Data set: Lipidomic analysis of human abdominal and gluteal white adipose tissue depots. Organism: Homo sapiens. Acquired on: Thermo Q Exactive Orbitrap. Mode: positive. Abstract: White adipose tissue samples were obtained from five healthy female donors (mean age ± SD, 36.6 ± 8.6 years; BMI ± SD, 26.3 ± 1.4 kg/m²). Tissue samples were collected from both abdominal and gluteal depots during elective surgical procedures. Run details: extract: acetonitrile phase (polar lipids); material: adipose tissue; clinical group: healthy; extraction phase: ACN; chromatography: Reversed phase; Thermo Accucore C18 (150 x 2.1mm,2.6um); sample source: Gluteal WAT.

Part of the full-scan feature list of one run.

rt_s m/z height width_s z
1367 904.8345 9.5e5 16 1
1367 909.7900 7.8e5 16 1
1380 878.8187 7.7e5 16 1
1380 883.7743 6.7e5 16 1
1625 371.3164 8.5e5 865 -
1635 548.5051 6.4e5 433 -
1659 251.0473 6.1e5 970 -
1675 418.2444 1.1e6 892 -
1691 369.1258 7.0e5 801 -
1781 312.3630 6.4e5 1313 -
1789 395.3644 7.2e5 1267 -
1896 393.2991 9.2e5 1219 -
1904 413.2671 7.7e6 1148 1
1904 327.0087 1.3e6 745 -
1930 327.0786 1.2e6 801 -
1933 279.1597 1.3e6 844 -
1933 313.1440 1.0e6 879 -
1936 329.0057 1.2e6 783 -
1936 446.2759 1.1e6 973 1
1938 251.1859 7.6e5 1315 -
1938 441.2985 6.6e5 780 -
1946 352.8982 1.1e6 620 -
1952 301.1416 2.0e6 970 -
1952 420.8857 1.7e6 303 -
1952 335.1259 1.6e6 777 -
1952 488.8735 1.3e6 266 -
1954 326.3787 1.4e6 836 1
1954 304.3005 1.4e6 585 1
1954 556.8611 1.2e6 258 1
1954 624.8485 9.7e5 231 -
1954 692.8360 8.8e5 186 1
1954 447.9049 8.3e5 202 -
1954 760.8234 7.6e5 165 1
1954 828.8110 6.8e5 75 1
1954 515.8927 6.6e5 144 -
1957 430.9145 2.3e7 13 1
1957 362.9268 1.6e7 13 1
1957 498.9022 1.6e7 13 1
1957 566.8897 1.3e7 13 1
1957 634.8771 1.0e7 13 1
1957 702.8645 9.2e6 13 1
1957 770.8520 7.6e6 13 1
1957 838.8394 6.0e6 13 1
1957 906.8268 4.5e6 11 1
1957 974.8144 3.1e6 13 1
1957 294.9394 2.7e6 13 -
1957 1042.8022 2.3e6 13 1
1957 804.8457 1.9e6 11 -
1957 1110.7897 1.6e6 13 1
1957 736.8583 1.6e6 11 -
1957 872.8333 1.4e6 11 -
1957 940.8207 1.1e6 8 -
1957 668.8713 9.3e5 11 -
1957 256.9625 8.8e5 19 -
1957 270.9782 7.7e5 138 -
1957 1008.8086 7.6e5 8 -
1957 460.9252 5.8e5 13 -
1957 423.1998 5.8e5 290 1
1960 446.8886 1.2e6 11 -
1960 1178.7776 1.0e6 13 1
1960 514.8763 8.4e5 11 -
1960 378.9009 8.2e5 11 -
1960 582.8635 6.6e5 11 -
1960 273.1677 6.3e5 30 -
1960 650.8512 6.2e5 11 -
1960 718.8386 6.1e5 11 -
1962 300.8959 1.4e6 11 -
1962 436.8713 1.2e6 16 -
1962 368.8835 1.2e6 16 -
1962 504.8591 9.4e5 16 -
1962 572.8468 8.3e5 16 -
1962 640.8342 6.6e5 16 -
